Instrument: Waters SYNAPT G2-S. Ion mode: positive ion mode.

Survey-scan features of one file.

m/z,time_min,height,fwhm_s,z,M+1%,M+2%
198.075,7.96,1.1e3,16,-,-,-
330.119,7.96,7.4e2,8,-,-,-
254.041,7.96,7.4e2,4,-,-,-
141.054,7.96,6.8e2,9,-,-,-
207.064,7.96,6.3e2,6,-,-,-
211.107,7.96,6.3e2,7,-,-,-
413.237,7.98,2.9e3,7,-,-,-
311.120,7.98,2.8e3,4,-,-,-
289.139,7.98,2.1e3,4,-,-,-
496.163,7.98,1.9e3,9,-,-,-
184.097,7.98,1.8e3,5,-,-,-
227.103,7.98,1.6e3,12,-,-,-
511.248,7.98,1.6e3,14,-,-,-
292.164,7.98,1.1e3,7,-,-,-
284.052,7.98,8.6e2,5,-,-,-
517.093,7.98,8.0e2,6,-,-,-
231.085,7.98,7.1e2,5,-,-,-
541.259,7.98,6.9e2,13,-,-,-
598.277,7.98,6.9e2,10,-,-,-
317.062,7.98,5.8e2,4,-,-,-
467.248,7.98,5.5e2,6,-,-,-
302.158,8.00,2.9e3,6,-,-,-
344.133,8.00,2.1e3,7,1,17,-
268.078,8.00,1.8e3,5,-,-,-
168.101,8.00,1.7e3,8,-,-,-
151.075,8.00,1.6e3,9,-,-,-
440.212,8.00,1.5e3,22,-,-,-
242.065,8.00,9.0e2,7,-,-,-
321.075,8.00,8.4e2,4,-,-,-
393.098,8.00,6.1e2,7,-,-,-
568.269,8.02,2.0e3,21,1,31,-
178.049,8.03,1.2e3,7,-,-,-
365.141,8.03,8.4e2,22,-,-,-
325.140,8.03,6.8e2,11,-,-,-
228.025,8.03,6.4e2,11,-,-,-
315.155,8.03,6.3e2,21,-,-,-
512.253,8.03,5.6e2,24,-,-,-
226.068,8.05,2.3e3,8,-,-,-
404.057,8.05,2.1e3,4,-,-,-
144.065,8.05,1.9e3,6,-,-,-
